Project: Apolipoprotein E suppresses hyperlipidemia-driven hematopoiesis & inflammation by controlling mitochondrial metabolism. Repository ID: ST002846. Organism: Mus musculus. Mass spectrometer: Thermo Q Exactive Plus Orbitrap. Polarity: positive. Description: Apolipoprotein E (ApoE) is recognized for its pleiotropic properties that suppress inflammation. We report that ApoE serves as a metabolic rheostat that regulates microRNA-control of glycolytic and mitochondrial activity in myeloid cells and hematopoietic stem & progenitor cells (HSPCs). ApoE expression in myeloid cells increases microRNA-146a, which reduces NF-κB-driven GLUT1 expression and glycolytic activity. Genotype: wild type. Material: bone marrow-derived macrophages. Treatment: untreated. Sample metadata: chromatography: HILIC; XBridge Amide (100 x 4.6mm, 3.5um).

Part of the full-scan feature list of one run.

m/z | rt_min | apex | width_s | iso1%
375.2236 | 14.37 | 1.1e5 | 14 | -
319.1610 | 14.37 | 5.0e4 | 12 | -
230.1498 | 14.46 | 4.8e4 | 170 | -
189.1347 | 14.49 | 6.0e5 | 15 | -
175.1086 | 14.49 | 4.4e5 | 7 | -
567.9395 | 14.49 | 1.7e5 | 24 | -
445.2329 | 14.49 | 9.5e4 | 183 | -
243.0741 | 14.49 | 6.8e4 | 22 | -
380.1842 | 14.49 | 6.6e4 | 46 | -
83.0630 | 14.49 | 6.5e4 | 22 | -
466.2326 | 14.49 | 5.3e4 | 17 | -
287.0921 | 14.49 | 4.9e4 | 104 | -
208.0249 | 14.49 | 4.8e4 | 34 | -
126.0218 | 14.49 | 4.5e4 | 39 | -
194.1176 | 14.52 | 5.5e5 | 228 | -
422.1951 | 14.52 | 3.3e5 | 25 | 23
205.1547 | 14.52 | 2.8e5 | 26 | -
444.0313 | 14.52 | 2.7e5 | 12 | -
324.1582 | 14.52 | 2.5e5 | 170 | -
301.1869 | 14.52 | 2.2e5 | 27 | -
294.1730 | 14.52 | 1.8e5 | 285 | -
190.1437 | 14.52 | 1.4e5 | 170 | -
214.6469 | 14.52 | 1.3e5 | 14 | -
187.0576 | 14.52 | 1.1e5 | 182 | -
193.1183 | 14.52 | 1.0e5 | 170 | -
125.0822 | 14.52 | 9.8e4 | 176 | -
508.0336 | 14.52 | 8.8e4 | 19 | -
347.3347 | 14.52 | 8.5e4 | 132 | -
132.0769 | 14.52 | 8.4e4 | 20 | -
218.1862 | 14.52 | 8.3e4 | 27 | -
428.2864 | 14.52 | 8.3e4 | 15 | -
174.1490 | 14.52 | 7.8e4 | 182 | -
303.0662 | 14.52 | 6.1e4 | 10 | -
202.0561 | 14.52 | 6.0e4 | 30 | -
142.0346 | 14.52 | 5.9e4 | 30 | -
226.0855 | 14.52 | 5.7e4 | 34 | -
247.2097 | 14.52 | 5.7e4 | 48 | -
407.1842 | 14.52 | 5.1e4 | 22 | -
388.2541 | 14.52 | 4.8e4 | 19 | -
206.0774 | 14.54 | 1.1e6 | 32 | 10
183.0614 | 14.54 | 9.7e5 | 32 | 11
570.9985 | 14.54 | 9.5e5 | 17 | 27
242.6420 | 14.54 | 8.5e5 | 10 | 25
225.0720 | 14.54 | 7.0e5 | 34 | -
545.9593 | 14.54 | 6.6e5 | 22 | 16
484.2765 | 14.54 | 5.0e5 | 8 | 27
351.1579 | 14.54 | 4.8e5 | 180 | 13
124.0870 | 14.54 | 4.0e5 | 298 | -
170.1288 | 14.54 | 3.8e5 | 336 | -
184.0454 | 14.54 | 3.8e5 | 32 | 14
224.0881 | 14.54 | 3.4e5 | 34 | -
206.0274 | 14.54 | 3.0e5 | 79 | -
551.9671 | 14.54 | 2.5e5 | 24 | -
546.9989 | 14.54 | 2.1e5 | 17 | -
586.9760 | 14.54 | 2.1e5 | 19 | -
589.9921 | 14.54 | 2.0e5 | 19 | 29
589.0089 | 14.54 | 1.8e5 | 17 | -
124.0240 | 14.54 | 1.7e5 | 32 | -
190.1074 | 14.54 | 1.6e5 | 17 | -
260.1858 | 14.54 | 1.4e5 | 17 | -
196.0039 | 14.54 | 1.3e5 | 22 | -
506.2779 | 14.54 | 1.2e5 | 153 | -
649.0215 | 14.54 | 1.1e5 | 20 | -
227.0697 | 14.54 | 1.1e5 | 29 | -
180.1050 | 14.54 | 1.0e5 | 153 | -
631.0188 | 14.54 | 9.4e4 | 19 | -
324.1834 | 14.54 | 9.3e4 | 87 | -
366.1687 | 14.54 | 7.4e4 | 25 | -
393.1685 | 14.54 | 6.9e4 | 29 | -
274.2741 | 14.54 | 6.4e4 | 116 | -
170.0927 | 14.54 | 6.2e4 | 40 | -
208.1181 | 14.54 | 6.1e4 | 19 | -
212.1280 | 14.54 | 5.9e4 | 58 | -
200.9966 | 14.54 | 5.7e4 | 30 | -
189.1232 | 14.54 | 5.3e4 | 44 | -
307.0622 | 14.54 | 5.2e4 | 17 | -
214.0894 | 14.54 | 5.0e4 | 158 | -
268.1632 | 14.54 | 5.0e4 | 10 | -
530.9707 | 14.54 | 4.9e4 | 15 | -
531.9700 | 14.54 | 4.8e4 | 22 | -
129.0659 | 14.54 | 4.7e4 | 99 | -
228.1050 | 14.54 | 4.7e4 | 213 | -
175.1254 | 14.57 | 3.4e5 | 22 | -
130.0974 | 14.57 | 2.5e5 | 29 | -
199.9991 | 14.57 | 2.5e5 | 42 | -
551.9520 | 14.57 | 1.9e5 | 15 | 35
261.1942 | 14.57 | 1.8e5 | 17 | -
185.0215 | 14.57 | 1.1e5 | 34 | -
200.0737 | 14.57 | 1.1e5 | 118 | -
338.1740 | 14.57 | 9.8e4 | 115 | -
201.0722 | 14.57 | 9.3e4 | 25 | -
102.0743 | 14.57 | 6.7e4 | 184 | -
372.3470 | 14.57 | 6.2e4 | 47 | -
138.0580 | 14.57 | 5.8e4 | 55 | -
323.0398 | 14.57 | 5.3e4 | 22 | -
646.9957 | 14.57 | 5.1e4 | 24 | -
259.0605 | 14.57 | 4.9e4 | 26 | -
102.0662 | 14.57 | 4.8e4 | 77 | -
175.2053 | 14.60 | 1.3e5 | 8 | -
64.0175 | 14.60 | 5.5e4 | 19 | -
180.0632 | 14.60 | 4.6e4 | 114 | -
282.1787 | 14.60 | 4.5e4 | 15 | -
175.1128 | 14.63 | 5.1e5 | 29 | -
175.1109 | 14.66 | 7.7e5 | 20 | -
158.0925 | 14.66 | 2.9e5 | 25 | -
682.1133 | 14.66 | 2.9e5 | 18 | 23
179.1283 | 14.66 | 2.7e5 | 17 | -
166.0545 | 14.66 | 1.5e5 | 22 | -
189.1507 | 14.66 | 8.7e4 | 8 | -
219.0831 | 14.66 | 8.5e4 | 22 | -
188.0548 | 14.66 | 7.8e4 | 160 | -
262.1469 | 14.66 | 6.8e4 | 118 | -
314.1132 | 14.66 | 6.1e4 | 17 | -
235.0569 | 14.66 | 6.0e4 | 22 | -
196.9525 | 14.66 | 5.8e4 | 80 | -
558.1594 | 14.66 | 5.5e4 | 7 | -
573.9479 | 14.66 | 5.5e4 | 22 | -
317.0451 | 14.66 | 5.2e4 | 27 | -
176.1164 | 14.68 | 1.1e6 | 29 | 22
197.1008 | 14.68 | 1.1e6 | 24 | 7
213.0747 | 14.68 | 3.2e5 | 22 | -
346.3313 | 14.68 | 3.1e5 | 191 | -
322.1678 | 14.68 | 1.0e5 | 153 | -
425.0442 | 14.68 | 9.2e4 | 42 | -
226.0730 | 14.68 | 7.4e4 | 42 | -
589.9221 | 14.68 | 5.7e4 | 22 | -
190.1567 | 14.68 | 5.5e4 | 17 | -
338.1452 | 14.68 | 4.5e4 | 15 | -
744.0812 | 14.71 | 6.1e5 | 10 | 26
60.0640 | 14.71 | 8.5e4 | 163 | -
766.0628 | 14.71 | 7.6e4 | 7 | -
175.1287 | 14.74 | 2.4e5 | 24 | -
178.1225 | 14.77 | 5.5e4 | 151 | -
640.0431 | 14.80 | 7.5e4 | 8 | -
378.1141 | 14.80 | 7.4e4 | 8 | -
122.9455 | 14.80 | 5.2e4 | 19 | -
147.1620 | 14.82 | 5.8e4 | 10 | -
147.1177 | 14.85 | 1.7e5 | 22 | -
676.0870 | 14.85 | 9.0e4 | 12 | -
654.1075 | 14.88 | 3.5e5 | 12 | 20
158.1652 | 14.88 | 3.4e5 | 259 | -
191.0765 | 14.88 | 3.3e5 | 10 | -
229.1031 | 14.88 | 1.9e5 | 12 | -
245.0807 | 14.88 | 1.4e5 | 13 | -
207.0507 | 14.88 | 1.3e5 | 10 | -
147.1044 | 14.88 | 1.2e5 | 19 | -
286.1071 | 14.88 | 1.1e5 | 13 | -
147.1206 | 14.88 | 9.9e4 | 22 | -
147.0458 | 14.88 | 8.5e4 | 15 | -
119.1180 | 14.88 | 8.4e4 | 27 | -
288.1319 | 14.88 | 7.7e4 | 15 | -
147.1327 | 14.88 | 7.7e4 | 15 | -
130.0814 | 14.88 | 6.3e4 | 17 | -
292.1416 | 14.88 | 5.7e4 | 41 | -
73.0761 | 14.88 | 5.3e4 | 187 | -
147.1061 | 14.91 | 3.0e5 | 10 | -
129.1386 | 14.91 | 2.5e5 | 22 | -
556.1367 | 14.91 | 1.7e5 | 10 | -
147.0922 | 14.91 | 1.0e5 | 12 | -
147.1224 | 14.91 | 7.6e4 | 8 | -
169.0964 | 14.91 | 6.1e4 | 47 | -
101.1074 | 14.91 | 4.5e4 | 12 | -
123.0553 | 14.94 | 1.3e6 | 93 | -
129.1023 | 14.94 | 1.1e6 | 22 | 5
84.0808 | 14.94 | 6.5e5 | 20 | -
68.1266 | 14.94 | 1.9e5 | 5 | -
64.0175 | 14.94 | 6.1e4 | 27 | -
369.2493 | 14.96 | 7.4e5 | 12 | 19
148.1099 | 14.96 | 4.0e5 | 17 | -
68.1271 | 14.96 | 3.9e5 | 10 | -
147.1068 | 14.96 | 2.9e5 | 19 | -
83.0625 | 14.96 | 1.4e5 | 20 | -
759.2624 | 14.96 | 9.4e4 | 12 | -
185.1286 | 14.96 | 9.4e4 | 13 | -
473.1352 | 14.96 | 8.5e4 | 17 | -
360.0872 | 14.96 | 6.9e4 | 19 | -
337.1714 | 14.96 | 6.5e4 | 17 | -
754.1751 | 14.96 | 5.3e4 | 12 | -
679.1027 | 14.96 | 5.3e4 | 10 | -
695.0755 | 14.96 | 5.1e4 | 13 | -
635.1406 | 14.99 | 1.3e6 | 12 | 22
175.1086 | 14.99 | 5.4e5 | 13 | -
375.0981 | 14.99 | 4.6e5 | 15 | 17
651.1138 | 14.99 | 4.4e5 | 12 | 25
395.1952 | 14.99 | 3.5e5 | 46 | 20
307.0830 | 14.99 | 2.3e5 | 8 | -
162.1256 | 14.99 | 1.7e5 | 13 | -
190.1074 | 14.99 | 1.6e5 | 10 | -
252.1442 | 14.99 | 1.3e5 | 12 | -
446.1353 | 14.99 | 1.3e5 | 17 | -
258.1102 | 14.99 | 6.3e4 | 10 | -
208.1180 | 14.99 | 5.3e4 | 8 | -
324.1473 | 14.99 | 4.8e4 | 39 | -
161.1215 | 15.02 | 1.6e5 | 12 | -
669.0783 | 15.02 | 1.5e5 | 10 | -
671.0732 | 15.02 | 7.8e4 | 10 | -
466.2325 | 15.02 | 7.2e4 | 10 | -
309.1290 | 15.02 | 6.2e4 | 7 | -
370.2081 | 15.02 | 6.0e4 | 42 | -
189.0690 | 15.02 | 5.6e4 | 193 | -
